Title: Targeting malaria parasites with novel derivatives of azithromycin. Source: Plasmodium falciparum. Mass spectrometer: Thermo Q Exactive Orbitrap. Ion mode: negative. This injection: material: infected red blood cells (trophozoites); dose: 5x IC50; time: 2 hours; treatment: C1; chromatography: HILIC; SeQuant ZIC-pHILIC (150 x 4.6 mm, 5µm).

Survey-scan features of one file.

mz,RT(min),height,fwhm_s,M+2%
420.878,6.45,4.7e4,13,-
772.746,6.45,3.4e4,6,-
254.221,6.45,3.2e4,8,-
632.795,6.47,1.6e5,105,-
614.802,6.47,4.8e4,46,-
375.870,6.47,3.1e4,7,-
230.936,6.49,7.1e4,110,-
630.833,6.49,5.0e4,8,-
116.935,6.49,4.9e4,15,-
560.317,6.49,4.6e4,22,-
588.843,6.49,3.5e4,7,-
601.807,6.50,8.5e4,70,-
442.864,6.50,6.5e4,66,-
508.837,6.50,4.6e4,6,-
129.056,6.52,6.5e4,24,-
382.207,6.52,3.1e4,5,-
738.759,6.54,1.7e5,94,-
528.268,6.54,6.2e4,10,-
495.842,6.54,6.0e4,23,-
800.773,6.54,5.0e4,16,-
146.980,6.54,4.8e4,20,-
813.735,6.54,3.9e4,9,-
355.873,6.54,3.3e4,29,-
674.798,6.55,6.8e4,53,-
231.135,6.55,6.0e4,12,-
313.918,6.55,5.9e4,104,-
116.935,6.55,4.9e4,8,-
822.752,6.55,4.5e4,11,-
666.281,6.57,5.1e4,14,-
133.087,6.57,3.1e4,6,-
613.800,6.59,1.1e5,119,-
675.390,6.59,6.3e4,49,-
158.991,6.59,4.6e4,34,-
134.047,6.59,4.3e4,7,-
190.055,6.60,1.3e5,5,-
716.789,6.60,4.4e4,26,-
525.958,6.60,4.3e4,11,-
314.030,6.60,3.4e4,11,-
152.072,6.60,3.1e4,7,-
983.672,6.62,6.3e4,85,-
201.125,6.62,3.4e4,5,-
697.372,6.62,3.3e4,13,-
746.754,6.62,3.2e4,9,-
172.135,6.64,1.2e5,16,-
769.771,6.64,4.8e4,7,-
898.208,6.64,3.7e4,4,-
727.781,6.64,3.6e4,20,-
115.001,6.65,1.2e5,75,-
736.798,6.65,6.4e4,14,-
707.771,6.65,5.8e4,43,-
866.718,6.65,3.5e4,9,-
408.855,6.65,3.3e4,7,-
845.227,6.65,3.3e4,26,-
855.726,6.67,3.3e4,24,-
844.726,6.69,1.1e5,95,-
652.791,6.69,8.6e4,75,-
931.695,6.69,5.9e4,67,-
833.743,6.69,4.2e4,11,-
314.919,6.69,3.6e4,76,-
633.298,6.69,3.5e4,10,-
138.056,6.69,3.3e4,10,-
401.370,6.70,1.4e5,110,-
791.742,6.70,1.2e5,101,-
473.860,6.70,9.8e4,105,-
663.808,6.70,6.7e4,26,-
970.686,6.70,6.5e4,97,-
1116.639,6.70,5.2e4,48,-
749.762,6.70,5.1e4,20,-
767.415,6.70,4.4e4,6,-
686.280,6.70,4.1e4,16,-
453.851,6.72,1.3e5,109,-
764.565,6.72,4.1e4,14,-
178.096,6.72,3.3e4,5,-
906.737,6.72,3.1e4,14,-
789.404,6.74,3.4e4,8,-
1036.655,6.75,1.6e5,104,-
580.315,6.75,4.8e4,7,-
672.825,6.75,3.3e4,12,-
207.954,6.77,7.0e4,124,-
719.764,6.77,5.1e4,26,-
1015.675,6.79,3.6e4,7,-
391.297,6.79,3.3e4,11,-
290.030,6.80,4.6e4,7,-
190.944,6.82,6.1e4,112,-
278.149,6.84,3.2e4,7,-
718.531,6.85,4.4e4,6,-
100.999,6.85,3.1e4,11,-
822.754,6.87,4.2e4,11,-
137.025,6.87,3.6e4,15,-
100.974,6.87,3.1e4,10,-
103.015,6.90,3.4e4,17,-
633.299,6.90,3.0e4,11,-
685.777,6.92,2.1e5,102,-
171.067,6.92,3.2e4,8,-
560.317,6.94,4.1e4,12,-
764.570,6.94,3.7e4,15,-
103.999,6.94,3.4e4,34,-
171.012,6.95,1.1e5,6,-
792.243,6.95,3.6e4,13,-
355.873,6.95,3.5e4,5,-
356.905,6.97,2.0e5,127,-
135.045,6.97,7.3e4,4,-
295.406,6.97,6.7e4,24,-
295.907,6.99,1.1e5,121,-
283.119,6.99,6.6e4,5,-
683.818,6.99,4.7e4,16,-
353.049,7.00,2.3e5,8,-
157.051,7.00,4.4e4,5,-
747.790,7.00,3.8e4,15,-
718.529,7.00,3.1e4,6,-
613.299,7.02,4.6e4,19,-
795.561,7.02,4.6e4,34,-
133.066,7.02,3.4e4,7,-
228.956,7.04,9.7e4,121,-
696.778,7.04,8.4e4,95,-
402.872,7.04,8.2e4,120,-
504.861,7.04,4.3e4,18,-
187.109,7.04,3.4e4,15,-
568.834,7.05,1.4e5,116,-
145.984,7.05,1.0e5,25,-
886.727,7.05,6.0e4,11,-
296.908,7.05,4.9e4,39,-
485.854,7.05,4.6e4,18,-
186.972,7.05,3.7e4,17,-
101.981,7.05,3.7e4,34,-
764.521,7.05,3.1e4,8,-
188.922,7.05,3.1e4,79,-
189.943,7.07,1.1e5,128,-
250.940,7.07,8.1e4,100,-
1120.638,7.07,3.1e4,6,-
802.743,7.09,1.4e5,100,-
565.951,7.09,3.9e4,17,-
992.689,7.09,3.4e4,35,-
772.246,7.09,3.2e4,9,-
292.048,7.10,1.2e5,27,-
614.393,7.10,7.6e4,53,-
267.147,7.10,4.3e4,14,-
332.041,7.10,3.9e4,12,-
789.782,7.10,3.8e4,9,-
242.948,7.10,3.2e4,11,-
515.851,7.12,8.6e4,14,-
525.958,7.12,6.1e4,24,-
1003.669,7.12,4.9e4,21,-
714.817,7.12,3.1e4,21,-
758.755,7.14,5.5e4,12,-
217.120,7.14,4.3e4,12,-
528.269,7.14,3.4e4,9,-
210.061,7.17,1.0e5,27,-
419.994,7.17,9.4e4,21,-
440.888,7.19,1.8e5,131,-
590.815,7.19,1.4e5,123,-
229.936,7.19,1.2e5,113,-
354.022,7.19,7.7e4,25,-
91.639,7.19,3.8e4,12,-
314.030,7.21,5.2e4,24,-
210.070,7.21,3.1e4,16,-
335.900,7.22,1.0e5,126,-
312.012,7.22,6.1e4,52,-
758.767,7.22,5.3e4,23,-
119.050,7.22,3.3e4,23,-
348.023,7.24,3.2e4,5,-
143.035,7.25,4.8e4,10,-
382.207,7.25,3.9e4,18,-
91.022,7.27,5.5e4,8,-
212.075,7.27,4.4e4,10,-
155.108,7.27,3.3e4,9,-
459.987,7.29,4.9e4,24,-
160.912,7.29,3.7e4,7,-
235.171,7.29,3.6e4,11,-
342.135,7.29,3.6e4,18,-
241.218,7.30,9.7e4,52,-
280.237,7.30,3.9e4,10,-
295.182,7.32,4.4e4,8,-
105.936,7.32,4.0e4,8,-
652.789,7.34,9.7e4,29,-
623.349,7.34,5.7e4,7,-
904.554,7.34,3.7e4,9,-
490.875,7.34,3.4e4,9,-
200.129,7.35,4.7e4,9,-
239.202,7.35,3.4e4,9,-
728.533,7.37,1.3e5,21,-
221.155,7.37,1.2e5,60,-
129.092,7.37,9.2e4,54,-
254.221,7.37,5.1e4,40,-
205.160,7.37,4.7e4,24,-
158.912,7.37,4.4e4,13,-
309.172,7.37,3.9e4,11,-
531.255,7.37,3.8e4,6,-
267.233,7.39,1.0e5,47,-
220.147,7.39,7.5e4,16,-
248.080,7.39,6.9e4,4,-
311.169,7.39,6.7e4,19,-
265.148,7.39,6.5e4,4,-
386.182,7.39,5.7e4,21,-
533.255,7.39,5.2e4,7,-
137.025,7.39,4.7e4,7,-
328.156,7.39,4.4e4,21,-
146.025,7.39,4.4e4,3,-
279.233,7.40,1.3e5,52,-
171.139,7.40,1.0e5,28,-
160.077,7.40,5.0e4,13,-
213.161,7.40,3.2e4,14,-
91.022,7.42,2.0e5,9,-
569.266,7.42,2.0e5,10,-
277.145,7.42,1.5e5,18,-
239.140,7.42,1.4e5,44,-
199.171,7.42,1.3e5,58,-
227.129,7.42,1.2e5,8,-
238.109,7.42,1.1e5,30,-
241.072,7.42,1.0e5,7,-
725.260,7.42,9.5e4,6,-
451.449,7.42,4.3e4,7,-
110.025,7.43,2.0e5,6,-
183.103,7.43,1.8e5,7,-
227.093,7.43,1.7e5,11,-
381.204,7.43,1.7e5,47,-
112.986,7.43,1.6e5,24,-
130.931,7.43,1.0e5,4,-
703.278,7.43,9.7e4,5,-
747.242,7.43,9.1e4,4,-
182.010,7.43,9.0e4,88,-
641.276,7.45,2.1e5,6,-
584.357,7.45,2.0e5,5,-
601.259,7.45,1.8e5,6,-
236.105,7.45,1.7e5,4,-
173.118,7.45,1.6e5,11,-
663.258,7.45,1.5e5,6,-
171.103,7.45,1.4e5,13,-
131.072,7.46,2.1e5,4,-
112.833,7.46,1.8e5,6,-
867.443,7.46,1.4e5,7,-
241.145,7.46,9.5e4,6,-
169.087,7.46,8.9e4,4,-
556.327,7.48,2.3e5,4,-
281.153,7.48,1.9e5,7,-
513.832,7.48,1.4e5,7,-
213.077,7.48,1.0e5,6,-
128.334,7.48,9.8e4,7,-
199.098,7.48,9.6e4,8,-
159.066,7.49,2.2e5,4,-
213.115,7.49,2.1e5,5,-
185.082,7.49,1.8e5,8,-
189.114,7.49,1.2e5,7,-
187.061,7.49,9.7e4,8,-
325.178,7.49,9.1e4,5,-
172.098,7.51,2.3e5,3,-
221.093,7.51,1.9e5,3,-
155.035,7.51,1.7e5,4,-
251.104,7.51,9.8e4,18,-
123.902,7.52,1.4e5,77,-
597.389,7.52,1.3e5,3,-
87.045,7.52,7.9e4,5,-
631.924,7.54,1.4e5,3,-
380.258,7.54,1.2e5,5,-
665.327,7.54,8.2e4,5,-
570.268,7.54,6.1e4,5,-
821.576,7.55,4.5e4,10,-
788.544,7.55,3.5e4,9,-
652.788,7.57,1.3e5,13,-
254.698,7.57,3.4e4,7,-
125.900,7.60,8.9e4,76,-
119.050,7.62,3.7e4,6,-
222.086,7.62,3.4e4,5,-
451.305,7.65,6.9e4,9,-
789.781,7.65,5.2e4,6,-
848.602,7.65,5.0e4,10,-
1003.671,7.67,5.2e4,6,-
739.760,7.67,3.6e4,8,-
702.791,7.68,5.5e4,6,-
714.818,7.68,3.4e4,9,-
845.229,7.68,3.2e4,11,-
160.025,7.70,5.9e4,19,-
504.861,7.70,5.6e4,5,-
716.788,7.70,4.5e4,18,-
165.039,7.70,4.2e4,5,-
822.582,7.70,3.1e4,11,-
169.098,7.72,1.5e5,116,-
155.021,7.72,1.5e5,17,-
580.316,7.72,5.9e4,9,-
873.670,7.72,5.1e4,5,-
855.726,7.72,4.6e4,10,-
825.229,7.72,4.5e4,13,-
420.878,7.72,3.9e4,7,-
112.015,7.73,8.6e4,25,-
325.904,7.73,5.4e4,7,-
789.406,7.75,6.0e4,19,-
560.317,7.75,5.0e4,8,-
866.717,7.75,4.8e4,12,-
875.683,7.75,4.5e4,18,-
100.996,7.75,3.4e4,13,-
188.922,7.75,3.2e4,11,-
813.734,7.76,5.6e4,8,-
769.772,7.76,5.4e4,9,-
833.744,7.76,5.0e4,13,-
838.057,7.76,3.2e4,9,-
599.834,7.78,6.2e4,14,-
613.301,7.78,5.3e4,17,-
169.000,7.78,3.9e4,8,-
117.929,7.78,3.5e4,14,-
972.684,7.78,3.3e4,11,-
168.067,7.80,7.2e4,11,-
749.762,7.80,6.8e4,10,-
860.046,7.80,3.8e4,10,-
451.878,7.80,3.4e4,16,-
100.983,7.81,5.5e4,15,-
716.524,7.81,5.2e4,24,-
101.981,7.81,3.2e4,8,-
112.986,7.83,5.9e4,30,-
992.689,7.83,4.4e4,14,-
289.129,7.83,3.8e4,7,-
932.694,7.83,3.6e4,18,-
186.018,7.83,3.1e4,5,-
295.406,7.84,8.0e4,9,-
864.726,7.84,5.0e4,30,-
278.115,7.84,4.7e4,16,-
171.139,7.84,4.5e4,22,-
792.244,7.84,4.4e4,19,-
950.690,7.88,7.8e4,22,-
277.145,7.88,7.3e4,47,-
767.415,7.88,5.9e4,15,-
420.878,7.88,5.7e4,7,-
648.120,7.88,5.2e4,6,-
124.972,7.88,4.5e4,7,-
822.752,7.88,4.0e4,8,-
1015.674,7.88,3.9e4,18,-
330.108,7.88,3.9e4,10,-
209.091,7.88,3.7e4,11,-
655.290,7.88,3.7e4,23,-
928.719,7.88,3.2e4,7,-
368.384,7.89,1.8e5,35,-
610.825,7.89,8.0e4,23,-
760.753,7.89,6.9e4,30,-
878.211,7.89,3.6e4,4,-
939.702,7.89,3.6e4,7,-
1037.656,7.89,3.5e4,12,-
736.799,7.91,7.4e4,11,-
218.123,7.91,4.9e4,6,-
738.112,7.91,3.1e4,12,-
754.083,7.92,6.2e4,13,-
652.814,7.92,6.1e4,15,-
268.150,7.92,5.8e4,9,-
747.791,7.92,5.6e4,8,-
96.970,7.92,5.6e4,12,-
630.834,7.92,5.3e4,12,-
107.934,7.92,3.6e4,13,-
643.798,7.94,7.6e4,27,-
1089.636,7.94,5.3e4,13,-
725.808,7.94,4.4e4,10,-
116.935,7.96,4.7e4,5,-
848.602,7.96,4.1e4,11,-
683.440,7.97,8.6e4,9,-
258.146,7.97,6.8e4,36,-
732.094,7.97,5.4e4,5,-
531.256,7.97,4.4e4,6,-
100.999,7.97,4.3e4,9,-
309.129,7.97,4.0e4,15,-
188.912,7.97,3.6e4,7,-
758.768,7.99,7.1e4,6,-
221.155,7.99,5.4e4,28,-
145.051,7.99,3.1e4,10,-
838.059,7.99,3.1e4,7,-
772.246,8.00,5.7e4,16,-
165.039,8.00,4.1e4,15,-
1120.634,8.00,3.6e4,15,-
255.089,8.02,6.8e4,11,-
1015.267,8.02,3.7e4,9,-
116.935,8.02,3.3e4,4,-
705.799,8.04,6.0e4,20,-
633.296,8.04,3.8e4,23,-
530.245,8.04,3.1e4,13,-
100.997,8.05,8.7e4,6,-
122.984,8.05,6.6e4,6,-
100.973,8.05,5.2e4,11,-
269.249,8.05,4.6e4,9,-
188.906,8.05,3.8e4,8,-
666.779,8.05,3.7e4,7,-
115.040,8.07,1.2e5,19,-
613.287,8.07,3.2e4,7,-
236.105,8.09,6.1e4,16,-
708.567,8.09,4.2e4,6,-
772.041,8.09,4.1e4,11,-
113.025,8.09,3.5e4,11,-
761.048,8.10,7.6e4,13,-
750.057,8.10,7.1e4,15,-
420.878,8.10,6.6e4,5,-
758.778,8.10,6.2e4,7,-
865.338,8.10,6.1e4,15,-
739.069,8.10,4.2e4,15,-
188.922,8.10,3.6e4,20,-
759.372,8.12,6.7e4,10,-
803.042,8.12,4.4e4,8,-
547.828,8.12,3.5e4,7,-
166.048,8.13,1.6e5,14,-
655.085,8.13,7.3e4,17,-
613.094,8.13,7.3e4,15,-
644.093,8.13,5.8e4,11,-
909.301,8.13,5.4e4,12,-
856.022,8.13,4.5e4,12,-
116.935,8.13,4.4e4,6,-
241.218,8.13,4.3e4,8,-
